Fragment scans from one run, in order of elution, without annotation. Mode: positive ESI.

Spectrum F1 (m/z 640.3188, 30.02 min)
#m/z	abundance
100.0473	1000
100.9782	29
101.0497	268
136.0601	196
157.0862	29
171.0662	39
177.0232	21
195.0863	47
238.0558	25
264.1649	47
292.0816	37
299.1971	49
308.8904	33
309.9454	21
323.1328	46
323.1648	33
330.0462	170
343.0155	32
377.1259	58
413.8136	73
475.1339	50
504.0751	44
563.3885	50
569.2775	42
573.2855	67
574.2551	45
575.2485	40

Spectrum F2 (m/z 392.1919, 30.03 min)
#m/z	abundance
100.0487	1000
100.0961	72
100.1375	57
100.9264	63
101.1290	71
120.0385	289
133.0603	290
133.1064	47
136.0638	112
136.9334	241
148.0436	762
148.1095	47
148.1859	48
153.0262	345
157.1791	51
169.0419	199
173.0927	202
176.8841	172
201.0609	260
204.9548	168
205.0500	369
232.7883	64
232.9066	71
247.1042	118
265.1485	63
270.8755	94
280.8977	102
301.8015	64
307.9450	59
316.8893	236
316.9720	43
387.3163	55

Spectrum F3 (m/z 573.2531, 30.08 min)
#m/z	abundance
140.0381	17
183.0661	18
224.0734	7
253.1023	39
254.1101	10
271.1108	29
284.1704	39
284.2003	27
293.1346	9
325.1404	8
343.1382	354
343.3611	8
344.1470	34
379.9834	18
386.0221	18
409.8022	10
421.1210	11
429.2063	11
485.2022	23
498.2708	14
501.2233	89
501.9393	11
502.2350	26
503.4897	17
504.2396	7
542.2330	17
573.2545	1000

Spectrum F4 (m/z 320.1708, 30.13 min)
#m/z	abundance
100.0112	52
100.0492	1000
100.0820	149
101.0526	47
123.0742	281
123.1048	75
125.0589	381
129.0645	400
130.8900	216
140.9521	95
154.0861	141
156.8947	163
161.1259	55
162.9011	145
170.0147	89
171.0775	81
172.9367	77
182.9729	40
184.7894	68
202.9007	61
217.8492	117
237.2780	47
270.7817	68
270.8116	76
272.2000	36
295.0185	49
301.9631	41
305.6749	47

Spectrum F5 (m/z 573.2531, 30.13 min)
#m/z	abundance
113.0638	10
120.0753	13
191.0382	27
193.0526	6
213.0548	13
257.8118	13
271.1112	46
326.1452	7
343.1384	298
344.1371	20
345.1407	12
349.1438	6
372.1172	7
375.1489	7
429.2083	8
432.2044	10
446.7557	6
485.1911	40
493.2015	12
501.2348	98
502.2234	68
503.0403	8
503.2315	10
503.3381	6
513.2812	10
565.5613	6
569.9697	8
571.5630	12
573.2532	1000

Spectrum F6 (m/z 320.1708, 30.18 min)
#m/z	abundance
100.0420	1000
100.9904	327
101.0409	66
101.1268	82
122.9189	89
122.9378	72
125.0623	335
137.9930	101
140.9534	129
144.9315	100
144.9542	82
155.0119	84
163.0586	136
169.9172	50
183.9007	195
184.8438	48
193.1737	76
200.9250	192
220.9560	48
228.8911	52
238.2977	69
248.0678	64
261.3136	56
302.8590	74

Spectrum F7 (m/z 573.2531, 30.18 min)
#m/z	abundance
124.0490	42
127.0749	11
137.0617	20
141.1001	9
158.9021	16
186.1221	18
213.0858	12
236.1265	13
248.2744	16
253.1075	30
254.0990	25
271.1150	32
279.8235	12
283.1006	12
284.1519	29
289.1335	9
307.1649	14
325.1254	16
343.1382	281
343.3749	13
343.6972	9
344.1377	66
344.3807	12
345.1490	14
457.1852	16
458.6631	10
485.1945	24
501.2289	100
502.2401	50
517.2244	15
518.2202	18
531.2051	20
543.2217	12
557.2293	14
558.0939	11
573.2524	1000

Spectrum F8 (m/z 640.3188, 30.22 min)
#m/z	abundance
100.0469	1000
100.1099	20
101.0475	140
127.0398	115
138.0544	48
143.0682	169
146.0205	29
162.9635	58
252.0344	61
283.1237	62
287.8779	38
330.0699	64
377.1222	34
394.2102	80
450.1533	22
523.4429	29
582.1884	23
583.2242	58
611.2424	45
625.1973	32

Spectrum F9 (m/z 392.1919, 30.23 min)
#m/z	abundance
100.0453	1000
120.0769	309
136.0588	226
137.1043	202
149.0276	306
151.0676	58
153.9875	69
154.9021	159
172.9005	289
173.0448	64
177.0208	54
207.1219	55
215.9216	64
219.9315	160
219.9946	64
232.8609	365
232.9095	107
242.8676	481
243.0602	320
258.9260	413
265.1001	193
272.0464	160
290.8471	233
299.0638	55
309.0990	55
311.7601	64
318.8359	298
320.8827	265
322.1654	106
333.3736	123
336.1229	54
359.1678	262
370.1487	96

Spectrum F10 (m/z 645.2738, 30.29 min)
#m/z	abundance
164.0382	32
177.1106	66
207.0772	115
255.0786	25
285.0981	50
325.1359	306
326.1501	57
343.0378	26
343.1437	373
343.3803	72
344.1453	57
344.2851	27
345.1425	87
415.1449	68
417.1977	28
433.2010	64
449.6878	37
453.1725	36
501.2248	76
501.9728	59
502.4566	36
515.9656	27
543.3835	23
560.0682	20
563.3883	59
573.2505	959
573.5385	35
573.6000	21
574.2613	365
575.2502	139
577.2804	28
589.2431	52
623.2340	73
640.1995	24
645.2690	1000

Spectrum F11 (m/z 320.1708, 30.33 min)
#m/z	abundance
100.0472	1000
100.0919	92
109.0667	297
112.9537	91
118.0467	135
119.0867	194
122.8867	84
124.8860	37
125.0588	130
126.0620	166
146.0963	111
146.1316	63
147.1137	62
149.0292	90
152.0384	230
162.0856	242
172.9254	269
183.9134	280
184.9139	166
193.8707	41
196.1251	200
204.1093	83
214.8811	37
230.9193	42
258.9169	37
296.0585	67
307.8055	46

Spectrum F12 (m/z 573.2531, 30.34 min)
#m/z	abundance
100.0448	29
111.0327	7
167.0814	15
189.0724	9
217.0935	14
221.8887	7
253.1274	25
271.1109	33
272.1103	7
275.1374	22
307.1618	18
321.0242	24
325.1246	9
342.7223	7
343.1360	323
344.1386	55
413.1806	14
429.1839	8
470.9219	7
481.0818	13
501.2328	168
502.2362	42
503.2516	32
504.2301	7
558.1907	9
573.2520	1000

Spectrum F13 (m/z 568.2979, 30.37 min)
#m/z	abundance
100.0484	1000
101.0492	111
115.0766	68
143.0687	113
171.0679	25
327.0892	21
509.2188	20

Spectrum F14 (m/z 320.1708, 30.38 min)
#m/z	abundance
100.0477	1000
120.9858	71
127.0355	299
127.1022	31
128.8713	105
134.9537	83
144.0616	59
157.0178	41
171.0384	37
186.9110	59
191.8514	53
198.9199	228
202.8803	50
202.9087	47
214.8985	36
275.1226	70
305.3328	41

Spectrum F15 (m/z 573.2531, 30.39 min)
#m/z	abundance
100.0459	26
133.0947	6
136.0690	14
143.0844	43
165.0408	12
210.1179	7
218.0831	33
231.1059	9
253.1078	20
271.1123	45
272.1289	7
281.0995	14
289.1338	9
325.1208	37
343.1401	257
343.2976	6
344.1351	46
347.0070	8
372.7697	19
375.8059	7
414.1736	6
417.1093	21
419.2281	10
427.9503	10
446.0250	14
486.1951	8
499.1429	7
501.2378	126
502.2346	72
502.4577	9
503.2245	11
504.2403	14
506.1305	8
537.3148	7
537.3677	9
573.2490	1000

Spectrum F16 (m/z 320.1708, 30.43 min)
#m/z	abundance
100.0456	1000
101.0440	392
101.0953	54
113.9631	32
125.0555	91
127.0479	32
128.9412	56
144.9019	37
152.9130	38
153.0693	80
163.1127	43
171.0620	96
172.9363	118
186.9140	333
194.1245	27
194.9255	28
196.8855	144
202.9067	91
203.0654	300
218.0995	220
220.9179	160
231.9884	110
243.1045	38

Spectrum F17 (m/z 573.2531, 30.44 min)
#m/z	abundance
111.0409	8
139.9409	12
147.0988	48
161.0972	25
197.0809	11
217.0490	14
227.0860	19
237.1316	13
241.1112	11
253.1047	16
253.2408	14
254.1030	9
271.1205	44
272.1200	11
289.1364	20
325.1270	48
337.7957	37
343.1386	234
343.7604	8
344.1414	56
344.2101	16
345.1469	27
350.0725	16
371.1328	10
397.8131	18
413.1904	29
441.7938	9
486.1820	9
501.2406	180
501.8302	10
502.2246	34
503.2511	16
504.2195	13
508.1926	16
569.2260	12
573.2528	1000

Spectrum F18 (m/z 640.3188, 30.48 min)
#m/z	abundance
100.0484	1000
101.0494	192
103.1262	72
106.9074	38
113.0616	97
117.0638	86
136.0655	233
153.0867	34
165.0509	62
168.0762	81
185.1236	64
212.1412	52
252.1431	113
295.1684	48
321.1484	75
325.1346	63
331.0865	47
354.8183	82
364.1765	76
374.1215	31
390.8593	68
396.7749	40
400.1840	27
406.8001	30
410.8611	28
455.3461	52
493.0709	62
517.1604	49
520.4147	41
539.2314	45
563.3802	38
573.2568	126
575.3079	29
585.2379	151
600.2147	25
617.2382	34

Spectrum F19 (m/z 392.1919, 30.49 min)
#m/z	abundance
100.0498	1000
100.1000	63
100.1227	42
100.9252	43
102.9248	364
105.0668	273
108.9680	147
109.0273	69
113.0055	44
113.9643	77
115.0789	139
116.0861	365
122.1043	175
137.0959	130
140.9249	283
154.0862	257
155.0941	104
157.0907	70
164.9571	233
176.1904	37
177.0934	352
177.1428	55
185.1155	56
202.8919	145
207.8604	142
214.0782	56
222.9206	149
222.9699	146
223.0046	67
262.8706	42
264.1761	263
306.8571	48
312.8321	42
333.2747	42
352.4068	44

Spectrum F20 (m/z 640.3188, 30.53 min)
#m/z	abundance
100.0491	1000
101.0950	39
120.0786	59
136.0580	215
159.0507	86
170.8027	40
203.0711	58
230.1059	98
252.1099	97
253.1443	164
268.0095	33
314.1151	104
325.1812	139
332.0860	154
333.1699	34
337.1530	96
338.1799	117
338.2906	34
352.1693	131
358.1159	161
376.8227	145
377.2020	39
410.4197	38
421.2004	69
429.2213	34
449.8740	33
451.3810	39
461.9439	38
499.3312	39
505.8105	33
507.6662	39
523.0891	54
551.2429	39
563.3445	106
583.4045	38
625.8093	34

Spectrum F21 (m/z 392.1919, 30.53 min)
#m/z	abundance
100.0484	1000
100.9316	57
115.0061	187
120.9937	101
131.0092	171
136.0630	149
150.0591	85
161.0956	120
161.1325	106
167.0373	263
177.0098	103
177.8865	128
184.8215	199
185.0136	114
212.9047	149
225.0496	290
232.7716	39
232.8783	165
240.3034	43
243.2218	142
256.2488	43
334.3408	43
363.2547	49
373.6937	78
376.4115	156
380.0955	170
389.2904	43

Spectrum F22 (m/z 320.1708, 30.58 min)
#m/z	abundance
100.0471	819
101.0547	1000
104.1306	76
114.9700	131
115.0071	304
125.0524	107
126.0562	48
133.1077	76
134.0790	48
140.9085	44
145.0185	136
148.8320	56
157.1077	213
158.9303	391
166.1419	41
176.0597	195
184.0601	78
209.1372	43
211.7654	44
245.1730	48
262.3065	48

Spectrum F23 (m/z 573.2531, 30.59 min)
#m/z	abundance
108.0533	12
109.1025	8
111.0446	13
123.1132	7
140.0693	24
177.0560	46
205.0604	12
225.0747	8
253.1093	13
255.9399	13
271.1140	38
324.2196	11
325.1209	51
326.1272	36
343.1372	315
343.4132	19
344.0203	8
344.1386	55
344.8319	9
345.1570	18
369.1233	12
413.1691	17
457.7640	7
459.9315	7
485.2166	32
501.2346	179
501.8577	7
502.2312	61
517.5338	6
568.0424	7
570.1259	7
571.4193	10
573.2503	1000

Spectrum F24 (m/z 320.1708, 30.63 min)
#m/z	abundance
100.0479	1000
101.0474	102
113.9716	103
114.1029	55
115.0506	157
120.0657	60
124.0542	53
125.0584	87
127.0421	77
132.9683	32
151.0495	39
157.0242	96
262.1443	41

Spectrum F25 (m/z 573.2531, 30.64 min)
#m/z	abundance
101.0651	17
110.9002	9
133.0833	9
152.0795	37
203.0775	16
253.0964	25
260.0433	18
271.1149	25
314.0082	8
325.1232	23
343.1368	383
344.1434	68
344.8296	13
345.1435	44
349.0390	8
354.8408	27
376.9366	10
403.0409	11
457.1886	40
485.2063	8
500.7672	26
501.2340	204
501.6642	24
501.7796	18
502.1370	9
502.2440	36
503.2274	33
569.2131	10
573.2527	1000

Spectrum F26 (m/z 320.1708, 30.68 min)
#m/z	abundance
100.0477	1000
100.8803	33
118.0742	86
119.0258	31
120.9541	126
125.0638	83
130.8921	25
136.9981	47
137.9223	81
138.0198	278
140.1425	134
141.0679	172
143.0341	40
144.9103	20
149.0259	42
158.0607	105
160.0952	54
175.1152	69
184.8932	43
184.9360	56
193.0558	113
202.9046	191
262.8802	30
262.9028	32

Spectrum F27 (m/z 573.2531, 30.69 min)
#m/z	abundance
123.0342	15
137.0686	19
138.0658	29
199.0414	15
210.1090	17
223.0537	25
247.1058	13
253.1050	34
271.1134	95
272.1152	11
278.8214	13
294.8300	10
305.1282	17
324.0912	29
325.1317	10
343.1360	475
344.1343	70
345.1276	38
401.1176	17
414.4139	10
429.2108	18
485.1891	23
486.2022	29
501.2363	188
501.6810	11
502.2345	44
503.2314	13
573.2535	1000

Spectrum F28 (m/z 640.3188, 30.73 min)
#m/z	abundance
100.0480	1000
100.1169	57
100.9991	24
101.9308	23
136.0579	278
143.0680	54
233.1433	23
251.2100	25
257.0727	36
271.1103	47
289.1435	27
302.0452	54
312.0330	106
312.8429	32
323.1760	27
435.7752	37
496.2240	27
506.9488	27
513.2814	35
563.3771	90
573.2587	47
574.2734	21

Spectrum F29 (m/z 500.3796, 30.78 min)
#m/z	abundance
101.0559	156
107.0843	392
117.0855	376
117.1305	65
123.0759	394
125.0921	257
127.8982	350
140.0281	235
147.9563	63
170.0628	172
172.9469	96
194.0402	152
202.1111	327
208.9653	1000
232.0083	64
245.0744	127
259.7811	246
270.1223	65
274.3158	74
281.0318	201
303.0591	264
303.0957	160
327.3700	79
336.9313	65
339.7743	64
350.1437	131
405.9814	77
421.1324	66
435.8282	117
437.2529	339
438.7957	85
446.9672	67
461.0400	75
479.7867	64
487.4790	76

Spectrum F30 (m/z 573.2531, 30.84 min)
#m/z	abundance
101.0992	9
108.0456	10
117.0552	24
140.0634	22
152.0749	15
170.0791	16
197.0764	10
217.1082	10
253.0986	13
254.1229	27
267.1170	11
269.0950	10
270.9753	21
289.1132	24
325.1215	10
343.1397	278
344.1404	111
344.2308	11
344.2988	12
345.1304	19
370.1433	21
384.0807	11
405.1240	39
413.1825	21
431.2167	13
445.2675	17
454.2411	10
485.2024	63
486.7547	11
501.2312	149
502.2458	34
503.2568	24
505.3353	13
527.2538	18
548.7413	45
573.2519	1000

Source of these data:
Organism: Homo sapiens
Acquired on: 6530 QTOF
This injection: time: 4 h
Title: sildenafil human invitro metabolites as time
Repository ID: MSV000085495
